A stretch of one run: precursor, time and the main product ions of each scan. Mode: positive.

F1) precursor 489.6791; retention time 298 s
```text
240.067 ... 0.013
268.095 ... 0.135
269.099 ... 0.029
305.079 ... 0.055
314.085 ... 0.118
319.095 ... 0.213
320.095 ... 0.021
328.101 ... 0.314
329.101 ... 0.036
333.111 ... 0.835
333.179 ... 0.011
333.192 ... 0.011
334.113 ... 0.073
335.106 ... 0.024
336.117 ... 0.011
342.070 ... 0.018
342.116 ... 1.000
343.118 ... 0.106
344.112 ... 0.020
370.093 ... 0.027
388.106 ... 0.032
489.678 ... 0.178
```

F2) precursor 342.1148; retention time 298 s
```text
184.107 ... 0.028
212.105 ... 0.073
240.068 ... 0.045
258.076 ... 0.031
260.034 ... 0.047
268.095 ... 1.000
269.098 ... 0.176
270.100 ... 0.034
276.085 ... 0.041
280.060 ... 0.043
286.105 ... 0.074
305.078 ... 0.048
313.128 ... 0.032
314.085 ... 0.132
319.090 ... 0.097
328.102 ... 0.169
329.105 ... 0.032
330.027 ... 0.050
333.110 ... 0.068
334.096 ... 0.033
342.115 ... 0.120
```

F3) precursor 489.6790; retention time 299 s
```text
268.096 ... 0.139
269.097 ... 0.027
298.074 ... 0.011
305.079 ... 0.052
314.085 ... 0.126
315.091 ... 0.015
316.084 ... 0.013
319.095 ... 0.233
320.097 ... 0.020
328.101 ... 0.321
329.103 ... 0.033
333.111 ... 0.842
333.211 ... 0.013
334.112 ... 0.079
335.110 ... 0.019
342.069 ... 0.019
342.117 ... 1.000
343.118 ... 0.122
344.113 ... 0.028
370.095 ... 0.021
388.106 ... 0.036
489.677 ... 0.189
```

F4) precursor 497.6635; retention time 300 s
```text
268.096 ... 0.736
269.099 ... 0.126
270.100 ... 0.017
286.105 ... 0.019
326.081 ... 0.019
327.080 ... 0.158
328.082 ... 0.061
329.079 ... 0.030
330.027 ... 0.022
340.099 ... 0.054
341.098 ... 1.000
342.098 ... 0.336
343.096 ... 0.104
344.097 ... 0.017
358.037 ... 0.023
370.073 ... 0.188
371.076 ... 0.056
374.066 ... 0.028
386.067 ... 0.214
387.071 ... 0.041
388.065 ... 0.030
414.097 ... 0.037
```

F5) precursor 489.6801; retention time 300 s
```text
258.078 ... 0.012
268.096 ... 0.116
269.100 ... 0.027
305.079 ... 0.053
314.085 ... 0.096
319.095 ... 0.170
320.097 ... 0.013
328.101 ... 0.273
329.104 ... 0.026
333.112 ... 0.826
334.113 ... 0.076
335.107 ... 0.011
342.064 ... 0.011
342.118 ... 1.000
343.119 ... 0.085
344.113 ... 0.027
370.094 ... 0.023
388.105 ... 0.021
489.678 ... 0.210
```

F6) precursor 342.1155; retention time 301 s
```text
172.107 ... 0.028
184.112 ... 0.036
212.105 ... 0.070
240.070 ... 0.064
258.081 ... 0.058
268.096 ... 1.000
269.098 ... 0.165
276.090 ... 0.060
286.105 ... 0.035
294.100 ... 0.030
298.075 ... 0.073
305.081 ... 0.088
314.085 ... 0.165
315.089 ... 0.034
316.085 ... 0.093
319.096 ... 0.123
326.047 ... 0.031
328.100 ... 0.257
329.107 ... 0.039
333.109 ... 0.131
334.106 ... 0.045
342.116 ... 0.261
```

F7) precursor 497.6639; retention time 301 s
```text
256.095 ... 0.043
268.096 ... 0.746
269.099 ... 0.145
270.101 ... 0.042
286.110 ... 0.063
327.080 ... 0.141
328.082 ... 0.063
329.082 ... 0.035
330.025 ... 0.059
340.100 ... 0.047
341.096 ... 1.000
342.099 ... 0.323
343.096 ... 0.141
370.074 ... 0.215
371.069 ... 0.054
374.022 ... 0.036
374.064 ... 0.047
386.067 ... 0.263
387.069 ... 0.062
388.071 ... 0.031
414.101 ... 0.079
```

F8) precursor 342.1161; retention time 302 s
```text
212.104 ... 0.138
240.069 ... 0.053
258.078 ... 0.043
268.095 ... 1.000
269.100 ... 0.136
270.103 ... 0.028
276.088 ... 0.074
280.060 ... 0.044
286.109 ... 0.047
294.095 ... 0.031
298.072 ... 0.067
299.075 ... 0.027
305.077 ... 0.077
314.083 ... 0.228
315.087 ... 0.033
316.084 ... 0.115
319.093 ... 0.163
328.098 ... 0.258
329.101 ... 0.054
333.113 ... 0.231
334.093 ... 0.055
342.116 ... 0.257
```

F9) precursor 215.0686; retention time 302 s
```text
184.109 ... 0.453
190.046 ... 0.559
190.086 ... 0.287
204.064 ... 0.236
212.107 ... 1.000
213.112 ... 0.287
```

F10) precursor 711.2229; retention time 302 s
```text
240.065 ... 0.053
258.078 ... 0.037
276.096 ... 0.028
298.074 ... 0.042
316.081 ... 0.067
328.080 ... 0.045
334.094 ... 0.034
336.118 ... 0.286
337.121 ... 0.115
370.059 ... 0.030
388.069 ... 0.048
398.090 ... 1.000
399.091 ... 0.196
400.091 ... 0.048
416.100 ... 0.822
417.104 ... 0.220
418.106 ... 0.041
```

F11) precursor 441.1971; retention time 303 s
```text
258.079 ... 0.046
268.095 ... 0.262
298.071 ... 0.043
305.077 ... 0.050
314.087 ... 0.139
319.091 ... 0.190
328.100 ... 0.386
329.103 ... 0.070
333.109 ... 0.685
334.106 ... 0.081
336.111 ... 0.061
340.106 ... 0.036
342.116 ... 1.000
343.117 ... 0.137
344.106 ... 0.038
354.123 ... 0.047
388.103 ... 0.035
398.088 ... 0.178
416.098 ... 0.144
```

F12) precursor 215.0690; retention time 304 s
```text
111.115 ... 0.300
133.929 ... 0.300
162.088 ... 0.434
184.112 ... 0.827
204.066 ... 0.548
212.102 ... 1.000
```

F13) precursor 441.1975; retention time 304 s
```text
242.115 ... 0.020
258.078 ... 0.023
268.095 ... 0.205
269.098 ... 0.049
276.091 ... 0.022
305.077 ... 0.064
314.084 ... 0.159
315.085 ... 0.030
316.084 ... 0.025
319.095 ... 0.115
328.101 ... 0.307
329.102 ... 0.024
333.110 ... 0.664
333.206 ... 0.020
334.111 ... 0.067
342.116 ... 1.000
343.118 ... 0.114
344.115 ... 0.030
370.096 ... 0.028
388.102 ... 0.052
398.091 ... 0.033
416.104 ... 0.031
```

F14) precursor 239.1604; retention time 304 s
```text
172.037 ... 0.350
186.052 ... 0.532
190.046 ... 0.708
195.054 ... 0.395
204.062 ... 1.000
206.067 ... 0.529
212.100 ... 0.462
215.065 ... 0.328
239.161 ... 0.590
```

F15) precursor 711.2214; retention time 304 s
```text
336.116 ... 0.179
337.121 ... 0.059
346.100 ... 0.065
370.059 ... 0.056
398.089 ... 1.000
399.093 ... 0.282
400.099 ... 0.063
416.100 ... 0.898
417.103 ... 0.174
418.104 ... 0.056
711.224 ... 0.067
```

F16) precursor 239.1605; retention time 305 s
```text
184.109 ... 0.313
190.048 ... 0.464
204.061 ... 1.000
206.062 ... 0.275
213.075 ... 0.224
215.069 ... 0.222
239.159 ... 0.710
```

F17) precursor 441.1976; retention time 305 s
```text
258.078 ... 0.027
268.096 ... 0.208
269.097 ... 0.046
298.069 ... 0.031
305.079 ... 0.058
314.085 ... 0.096
316.081 ... 0.028
319.095 ... 0.150
328.100 ... 0.324
329.103 ... 0.047
330.094 ... 0.028
333.110 ... 0.629
334.109 ... 0.079
342.115 ... 1.000
343.118 ... 0.126
354.126 ... 0.033
360.070 ... 0.031
370.092 ... 0.038
388.105 ... 0.046
398.089 ... 0.078
399.090 ... 0.026
416.094 ... 0.051
```

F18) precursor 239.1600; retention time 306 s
```text
162.528 ... 0.201
171.536 ... 0.111
180.540 ... 0.313
181.038 ... 0.120
185.548 ... 0.264
189.544 ... 0.606
194.555 ... 0.266
203.561 ... 1.000
204.062 ... 0.322
212.102 ... 0.274
```

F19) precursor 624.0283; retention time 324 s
```text
229.921 ... 0.020
254.924 ... 0.019
289.938 ... 0.022
311.949 ... 0.018
331.952 ... 0.035
333.945 ... 0.025
351.957 ... 0.030
353.956 ... 0.024
393.971 ... 0.034
395.956 ... 0.018
413.973 ... 0.033
414.974 ... 0.024
415.970 ... 0.052
455.985 ... 0.040
457.986 ... 0.021
475.992 ... 0.031
477.989 ... 0.065
540.003 ... 0.170
541.007 ... 0.028
558.017 ... 0.055
622.028 ... 1.000
624.032 ... 0.041
```

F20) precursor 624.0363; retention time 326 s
```text
125.991 ... 0.016
226.987 ... 0.019
248.980 ... 0.024
290.930 ... 0.040
311.940 ... 0.017
331.946 ... 0.022
349.962 ... 0.018
354.947 ... 0.017
373.966 ... 0.021
393.968 ... 0.044
411.977 ... 0.026
413.974 ... 0.042
415.974 ... 0.025
455.990 ... 0.031
457.981 ... 0.023
475.990 ... 0.068
477.986 ... 0.056
540.004 ... 0.192
541.007 ... 0.023
558.014 ... 0.049
622.029 ... 1.000
624.029 ... 0.035
```

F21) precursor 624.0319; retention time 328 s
```text
267.933 ... 0.025
289.940 ... 0.043
290.926 ... 0.024
309.955 ... 0.021
331.953 ... 0.043
333.944 ... 0.018
351.957 ... 0.044
352.941 ... 0.021
393.971 ... 0.054
395.965 ... 0.017
411.979 ... 0.019
413.975 ... 0.041
415.972 ... 0.018
455.989 ... 0.046
457.981 ... 0.024
475.988 ... 0.024
477.985 ... 0.066
540.006 ... 0.169
541.002 ... 0.034
558.014 ... 0.083
622.029 ... 1.000
624.034 ... 0.036
```

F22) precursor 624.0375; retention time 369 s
```text
248.978 ... 0.016
269.935 ... 0.025
287.950 ... 0.025
292.918 ... 0.015
329.955 ... 0.025
351.956 ... 0.041
354.932 ... 0.020
373.961 ... 0.033
393.972 ... 0.054
413.980 ... 0.020
415.969 ... 0.022
455.982 ... 0.047
457.985 ... 0.016
475.992 ... 0.038
477.988 ... 0.055
540.003 ... 0.161
540.998 ... 0.036
558.016 ... 0.066
559.016 ... 0.019
622.029 ... 1.000
624.039 ... 0.033
```

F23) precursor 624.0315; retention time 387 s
```text
125.988 ... 0.030
167.997 ... 0.023
248.979 ... 0.041
268.983 ... 0.021
289.941 ... 0.024
290.927 ... 0.023
292.922 ... 0.020
329.952 ... 0.022
331.952 ... 0.045
351.958 ... 0.028
393.969 ... 0.047
394.969 ... 0.030
413.977 ... 0.039
455.984 ... 0.043
475.991 ... 0.043
477.989 ... 0.066
540.005 ... 0.203
541.007 ... 0.048
558.012 ... 0.085
559.022 ... 0.025
622.029 ... 1.000
624.031 ... 0.034
```

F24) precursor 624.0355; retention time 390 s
```text
267.934 ... 0.020
269.935 ... 0.019
289.946 ... 0.030
290.928 ... 0.020
331.950 ... 0.039
351.954 ... 0.025
373.967 ... 0.025
391.969 ... 0.017
411.983 ... 0.018
413.975 ... 0.029
415.971 ... 0.047
416.955 ... 0.021
455.987 ... 0.025
457.980 ... 0.018
475.994 ... 0.044
477.985 ... 0.076
478.986 ... 0.024
540.009 ... 0.126
541.004 ... 0.032
558.011 ... 0.064
622.029 ... 1.000
624.032 ... 0.021
```

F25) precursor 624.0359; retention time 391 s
```text
168.005 ... 0.027
214.986 ... 0.017
269.935 ... 0.024
290.923 ... 0.017
351.964 ... 0.032
353.950 ... 0.017
393.968 ... 0.043
413.974 ... 0.023
415.977 ... 0.037
455.986 ... 0.050
457.979 ... 0.023
477.986 ... 0.050
540.008 ... 0.174
541.007 ... 0.019
558.014 ... 0.040
622.029 ... 1.000
```

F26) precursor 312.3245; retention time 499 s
```text
102.096 ... 0.021
116.106 ... 0.018
130.122 ... 0.042
144.138 ... 0.022
268.092 ... 0.107
269.098 ... 0.019
312.324 ... 1.000
```

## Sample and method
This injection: run type: blank
Dataset: 3D Nightshades Soils, Blanks, Standards
